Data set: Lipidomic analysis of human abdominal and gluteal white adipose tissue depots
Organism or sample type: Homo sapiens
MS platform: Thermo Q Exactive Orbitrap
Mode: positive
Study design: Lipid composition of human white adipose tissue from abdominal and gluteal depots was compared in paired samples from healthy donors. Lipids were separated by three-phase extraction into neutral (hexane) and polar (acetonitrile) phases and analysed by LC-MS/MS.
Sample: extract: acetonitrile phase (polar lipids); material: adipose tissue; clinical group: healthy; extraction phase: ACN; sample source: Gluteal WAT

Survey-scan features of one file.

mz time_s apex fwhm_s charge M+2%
970.7359 680 2.9e5 29 1 -
768.0795 680 1.9e5 11 - -
389.2545 680 1.7e5 45 - -
639.4972 682 3.0e5 24 - -
330.2644 682 8.3e4 1237 - -
821.5817 688 3.2e5 29 - -
781.0863 688 2.8e5 13 - -
736.5273 688 2.7e5 16 - -
804.5836 688 2.5e5 19 - -
613.4809 688 1.9e5 13 - -
944.5596 690 6.3e5 19 1 -
706.5750 690 5.7e5 19 1 -
866.5397 690 5.6e5 19 - -
762.5029 690 4.6e5 13 - -
688.5272 690 3.8e5 16 1 -
830.4928 690 2.2e5 11 - -
1012.5422 690 2.2e5 19 - -
928.5333 690 1.8e5 16 - -
892.5434 690 1.8e5 16 - -
843.5833 690 1.7e5 16 - -
1080.5310 690 1.5e5 11 - -
550.6297 690 1.4e5 35 - -
934.5264 690 1.3e5 19 - -
615.4875 690 1.2e5 27 - -
288.2540 690 1.1e5 398 - -
277.2164 690 9.9e4 45 - -
659.4813 690 9.5e4 37 - -
333.3002 690 7.6e4 19 - -
880.5065 693 4.3e5 11 1 -
822.6339 693 4.1e5 19 1 -
786.7208 693 2.9e5 16 - -
627.5366 693 2.1e5 11 - -
906.5527 693 2.0e5 16 - -
692.5213 693 1.8e5 11 - -
948.4925 693 1.7e5 13 - -
846.7541 693 1.6e5 27 - -
531.4091 693 1.3e5 177 - -
777.6123 696 1.6e5 40 - -
864.5754 696 1.2e5 13 - -
390.3219 696 1.2e5 48 - -
502.4113 696 9.1e4 24 - -
257.1000 696 8.4e4 51 - -
663.4958 698 2.9e5 13 - -
686.5594 698 1.8e5 21 - -
476.3304 698 9.1e4 481 - -
285.2428 698 9.0e4 13 - -
746.6262 701 1.4e5 11 - -
872.7687 701 1.4e5 32 - -
483.3422 701 1.2e5 27 - -
796.5268 704 2.7e5 19 - -
586.5048 704 1.6e5 11 - -
550.4178 704 1.1e5 113 - -
601.4831 704 9.4e4 11 - -
269.2479 704 8.0e4 24 - -
682.3654 707 1.2e5 118 - -
553.3914 707 9.2e4 105 - -
388.3426 707 9.0e4 19 - -
270.2150 707 8.2e4 24 - -
856.5076 709 3.6e5 13 1 -
844.6080 709 3.2e5 16 1 -
802.6212 709 1.9e5 19 - -
822.5983 709 1.9e5 13 - -
924.4947 709 1.8e5 11 - -
772.5426 709 1.7e5 29 - -
294.2409 709 1.2e5 113 - -
902.5862 712 2.2e5 13 1 -
640.3931 712 9.8e4 73 2 -
834.5607 715 3.4e5 19 1 -
575.4923 715 3.1e5 13 - -
797.6555 715 2.8e5 37 1 -
342.3735 715 6.6e4 21 - -
700.5751 717 1.1e5 40 - -
984.7075 717 1.1e5 19 - -
272.9449 717 9.4e4 29 - -
370.1291 717 8.5e4 35 - -
354.8951 717 7.4e4 21 - -
733.6228 720 4.7e5 19 1 -
824.6174 720 4.3e5 16 1 -
377.3270 720 8.8e4 16 - -
424.8977 720 8.6e4 16 - -
410.8574 720 8.4e4 11 - -
794.5711 722 4.8e5 13 - -
624.8481 722 1.2e5 29 - -
385.1546 722 8.1e4 16 - -
675.5190 725 2.1e5 24 - -
670.5644 725 1.7e5 53 - -
818.5953 728 6.1e5 21 1 -
792.5526 728 4.5e5 13 1 -
772.5224 728 3.8e5 13 1 -
840.5734 728 1.5e5 11 - -
660.5578 728 1.4e5 16 - -
840.5095 728 1.3e5 13 - -
639.4979 728 9.4e4 11 - -
400.1822 728 7.9e4 197 - -
631.4717 730 2.6e5 13 - -
665.5134 730 2.1e5 16 - -
696.5799 730 9.9e4 27 - -
717.3883 733 6.5e5 11 1 -
584.5262 733 5.6e5 16 1 -
864.5111 733 4.5e5 13 1 -
605.4554 733 3.6e5 11 - -
744.1716 733 3.4e5 13 1 49
814.4961 733 2.9e5 13 - -
932.4986 733 2.0e5 13 - -
522.3854 733 1.4e5 115 - -
537.3575 733 1.3e5 107 - -
549.4888 733 1.2e5 11 - -
882.4792 733 9.5e4 11 - -
593.9451 733 9.1e4 45 - -
375.3224 733 8.4e4 45 - -
411.1729 733 8.1e4 43 - -
371.3276 733 7.7e4 40 - -
573.4936 733 6.9e4 27 - -
771.6380 736 5.1e5 19 - -
800.5603 736 2.7e5 13 - -
822.5992 736 2.0e5 19 - -
352.2467 736 1.6e5 387 - -
752.6327 736 1.5e5 11 - -
696.6517 736 1.3e5 19 - -
714.4714 736 1.2e5 371 - -
416.3744 738 1.8e5 280 - -
454.2936 738 1.2e5 1303 - -
464.3750 738 1.1e5 191 - -
404.3012 738 7.1e4 13 - -
300.2175 738 7.1e4 95 - -
676.5276 741 2.7e5 13 - -
358.2017 741 2.4e5 591 - -
430.2444 741 1.9e5 580 - -
684.5787 741 1.1e5 57 - -
390.3225 741 8.4e4 500 - -
732.5915 744 5.1e5 22 1 -
437.3468 746 3.3e5 363 - -
874.7874 746 1.9e5 41 1 -
324.2176 746 1.3e5 661 - -
408.2310 746 9.7e4 430 - -
616.5009 749 5.5e5 13 - -
626.5370 749 3.0e5 16 1 -
631.4926 749 2.5e5 19 - -
574.5414 749 1.3e5 11 - -
575.5059 749 1.2e5 11 - -
312.2537 749 1.0e5 385 - -
483.6477 749 8.3e4 19 - -
337.2740 749 8.1e4 11 - -
772.5221 752 6.4e5 11 1 -
600.5211 752 5.2e5 32 1 -
605.4766 752 4.8e5 24 1 -
840.5113 752 2.0e5 14 - -
621.4513 752 1.5e5 22 - -
784.6236 752 9.5e4 41 - -
424.8982 752 9.2e4 358 - -
358.3687 752 8.9e4 449 - -
939.7644 754 4.6e5 14 1 -
934.8101 754 2.0e5 11 - -
738.5429 754 1.3e5 14 - -
372.1368 754 9.7e4 586 - -
900.8048 754 7.4e4 19 - -
515.4133 754 6.9e4 22 - -
505.3912 754 6.8e4 17 - -
901.6374 757 1.2e5 19 - -
826.6312 757 1.0e5 11 - -
552.1980 757 7.0e4 27 - -
459.3030 757 7.0e4 43 - -
788.6771 760 2.7e5 19 - -
913.7473 760 2.6e5 11 - -
908.7907 760 1.3e5 11 - -
388.3428 760 7.6e4 62 - -
337.2353 760 7.2e4 16 - -
289.2742 760 6.8e4 62 - -
371.3276 760 6.4e4 49 - -
849.7764 760 6.3e4 22 - -
778.5756 763 4.1e5 14 1 -
772.5864 763 3.5e5 14 1 -
826.5727 763 3.1e5 14 1 -
946.5750 763 2.5e5 19 1 -
895.5772 763 2.0e5 16 - -
868.5569 763 1.8e5 16 1 -
734.6053 763 1.1e5 41 - -
1014.5620 763 1.1e5 14 - -
614.5363 763 9.9e4 14 - -
527.4046 763 7.1e4 16 - -
298.2462 763 7.0e4 106 - -
253.1802 765 8.3e4 35 - -
392.2662 768 1.5e5 223 - -
776.5576 771 4.1e5 14 1 -
798.5396 771 1.8e5 14 - -
764.6419 771 1.3e5 38 1 -
385.8733 771 6.6e4 19 - -
922.2916 774 4.4e5 11 1 74
375.3227 774 7.0e4 168 - -
849.6080 776 2.3e5 16 1 -
609.5939 776 1.6e5 11 - -
807.5670 776 1.5e5 11 - -
797.5895 776 1.4e5 11 - -
738.6231 776 1.4e5 33 - -
712.6104 776 1.3e5 84 - -
945.7108 776 1.3e5 22 - -
566.5520 776 1.3e5 11 - -
631.5762 776 1.3e5 11 - -
603.4973 776 1.1e5 11 - -
363.2284 776 7.7e4 24 - -
513.4201 776 6.6e4 60 - -
257.0999 776 6.3e4 24 - -
858.5216 779 3.1e5 11 - -
875.6237 779 2.6e5 19 1 -
926.5084 779 1.3e5 11 - -
918.6963 782 5.0e5 11 1 -
790.6550 782 1.3e5 13 1 -
943.6122 782 8.5e4 13 - -
261.0930 782 7.3e4 130 - -
714.5895 784 1.7e5 22 - -
619.4920 784 1.4e5 27 - -
720.5543 784 1.3e5 11 - -
614.5361 787 1.2e5 19 - -
259.1910 787 6.8e4 100 - -
475.4157 790 4.0e5 13 - -
776.6177 790 3.6e5 24 1 27
419.3526 790 1.5e5 11 - -
385.2106 790 1.4e5 398 - -
385.2354 790 6.0e4 24 - -
802.5737 793 2.0e5 11 - -
521.9933 793 6.9e4 30 - -
831.6969 795 2.7e5 16 1 -
359.2056 795 6.7e4 49 - -
825.6881 798 2.4e5 27 1 -
962.7230 798 1.3e5 11 - -
526.3627 801 9.7e4 342 - -
850.6712 801 8.4e4 24 - -
986.7235 803 6.1e5 14 1 -
840.6493 803 1.1e5 16 - -
426.8429 803 8.7e4 331 - -
306.8523 803 6.8e4 59 - -
480.8421 803 6.7e4 67 - -
494.8311 803 6.6e4 78 - -
427.8475 803 6.4e4 19 - -
342.8695 803 6.2e4 24 - -
846.6240 806 3.7e5 19 1 -
300.8960 806 2.3e5 513 - -
756.5922 806 2.0e5 46 - -
868.6058 806 1.2e5 14 - -
358.8547 806 9.6e4 430 - -
356.9104 806 7.3e4 310 - -
670.5640 806 7.3e4 49 - -
742.6206 806 5.7e4 16 - -
802.6335 809 4.2e5 22 1 16
317.8863 809 7.3e4 76 - -
724.6108 809 6.4e4 16 - -
284.9107 809 6.4e4 27 - -
603.5231 811 4.0e5 14 1 -
818.1906 811 1.5e5 19 - -
819.1913 811 1.3e5 16 1 -
483.9825 811 1.1e5 286 - -
411.1200 811 6.0e4 24 - -
596.6109 814 2.0e5 14 - -
698.5941 814 1.7e5 121 1 -
339.2900 814 1.5e5 43 - -
762.6556 814 1.2e5 16 - -
572.8487 814 7.5e4 70 - -
1108.7752 817 5.9e5 11 1 23
1130.7571 817 2.5e5 11 1 -
662.5736 817 1.8e5 11 - -
667.5292 817 1.6e5 11 - -
505.3914 817 6.9e4 62 - -
780.5919 820 5.2e5 16 1 16
962.7234 820 2.7e5 13 1 -
577.5202 820 1.5e5 13 - -
294.2412 820 6.2e4 29 - -
795.6390 822 3.9e5 19 1 -
774.5413 822 3.6e5 16 1 -
805.6812 822 1.3e5 19 - -
842.5280 822 1.2e5 11 - -
826.6667 822 7.0e4 19 - -
360.1513 822 6.3e4 70 - -
371.3278 822 6.1e4 38 - -
821.6527 825 5.1e5 21 1 -
772.5451 825 1.6e5 409 - -
824.6555 825 1.3e5 51 - -
889.6408 825 7.8e4 11 - -
374.0640 825 5.8e4 43 - -
591.4978 828 3.4e5 13 1 -
654.5689 828 2.0e5 62 1 -
659.5233 828 1.2e5 32 - -
659.4837 828 7.1e4 119 - -
314.2779 828 6.6e4 54 - -
627.2382 828 6.5e4 30 - -
550.4185 828 6.4e4 38 - -
628.5528 830 4.6e5 51 1 -
272.9451 830 1.1e5 551 - -
704.5551 830 1.0e5 24 - -
551.5045 830 7.8e4 51 - -
823.7602 830 6.1e4 51 - -
633.5086 833 3.5e5 22 1 -
996.3121 833 2.5e5 11 1 82
774.6332 833 2.3e5 19 1 -
796.6229 833 7.6e4 32 - -
341.2330 833 6.7e4 70 - -
497.4257 833 6.6e4 296 - -
439.8730 833 6.2e4 46 - -
459.3035 833 6.1e4 27 - -
748.6227 836 3.3e5 24 1 -
971.6450 836 1.2e5 13 - -
376.2705 836 6.6e4 54 - -
903.6560 838 2.8e5 19 1 -
757.5957 838 1.2e5 46 - -
615.9588 838 6.9e4 54 - -
640.3946 838 5.7e4 19 - -
946.7240 841 3.2e5 13 1 -
813.6086 841 8.1e4 11 - -
682.8075 841 5.3e4 13 - -
301.9010 841 5.2e4 13 - -
970.7289 844 4.0e5 13 1 -
646.6153 844 3.0e5 11 - -
668.5975 844 2.7e5 11 - -
290.8672 844 9.4e4 513 - -
920.7133 846 2.1e5 11 - -
726.6256 846 9.9e4 129 - -
483.3428 846 7.1e4 129 - -
306.2433 846 5.9e4 124 - -
797.6275 849 2.6e5 27 - -
792.6727 849 2.0e5 22 1 -
368.8836 849 1.8e5 468 - -
362.2910 849 6.8e4 54 - -
526.8650 849 6.8e4 24 - -
372.0669 849 6.6e4 277 - -
363.2941 849 6.6e4 27 - -
464.8957 849 6.5e4 59 - -
816.6490 852 3.9e5 27 1 16
514.8773 852 6.7e4 60 - -
766.6570 855 2.3e5 22 1 -
1122.7902 855 1.6e5 14 - -
626.8464 855 6.1e4 35 - -
849.6820 857 1.1e5 22 - -
593.4432 857 9.7e4 246 - -
774.6050 860 1.9e5 19 1 -
816.5707 860 8.3e4 377 - -
457.2743 860 7.3e4 60 - -
307.1907 860 6.0e4 84 - -
293.1739 860 5.9e4 54 - -
356.2895 860 5.4e4 33 - -
429.2410 863 6.4e5 564 - -
945.6268 863 2.8e5 19 1 -
1013.6142 863 1.5e5 16 1 -
740.6413 863 1.4e5 24 - -
681.4214 863 1.2e5 16 - -
825.6253 863 1.1e5 11 - -
791.6364 863 9.1e4 22 - -
813.7653 863 9.0e4 14 - -
1081.6037 863 8.6e4 13 - -
680.5830 863 8.6e4 11 - -
502.4115 863 8.6e4 1133 - -
255.1597 863 8.3e4 1250 - -
971.6445 863 8.0e4 16 - -
432.3332 863 6.6e4 111 - -
550.4180 863 6.5e4 41 - -
340.3944 863 5.6e4 33 - -
877.6399 866 6.4e5 19 1 15
894.6308 866 1.6e5 19 1 -
867.6097 866 1.2e5 22 - -
294.2411 866 7.9e4 73 - -
531.4095 866 6.5e4 475 - -
553.3917 866 6.4e4 19 - -
459.3034 866 6.0e4 89 - -
620.5994 868 2.7e5 11 - -
642.5834 868 1.9e5 11 - -
817.7050 868 8.5e4 13 - -
725.4702 868 7.7e4 78 - -
371.3278 868 7.3e4 159 - -
839.6789 868 7.1e4 16 - -
372.1669 868 5.5e4 19 - -
615.9588 871 6.9e4 16 - -
784.6682 876 4.4e5 13 - -
787.5439 876 2.6e5 11 - -
765.5581 876 2.4e5 13 - -
285.2987 876 5.1e4 19 - -
806.6498 879 2.9e5 13 - -
270.2150 882 6.6e4 46 - -
505.3915 882 5.9e4 46 - -
964.7404 884 1.5e5 11 - -
878.7027 884 7.6e4 16 - -
363.2942 884 6.7e4 156 - -
374.0639 884 6.0e4 43 - -
389.2552 884 5.7e4 32 - -
1136.8063 893 3.0e5 13 1 -
483.6481 893 1.4e5 280 - -
670.5648 895 6.1e4 78 - -
409.2727 895 5.0e4 38 - -
436.8720 898 1.5e5 476 - -
365.1063 901 3.0e5 946 - -
758.6077 901 1.5e5 22 1 -
527.4055 901 6.9e4 41 - -
298.2464 901 5.8e4 65 - -
616.3867 903 5.4e4 19 - -
557.4465 903 5.2e4 22 - -
638.6576 906 4.5e5 16 1 -
631.5552 906 1.1e5 13 - -
833.7130 906 8.7e4 13 1 -
791.6921 906 7.7e4 11 - -
640.5891 906 7.3e4 11 - -
317.8863 906 6.5e4 51 - -
299.2224 906 6.4e4 157 - -
494.8313 906 6.3e4 134 - -
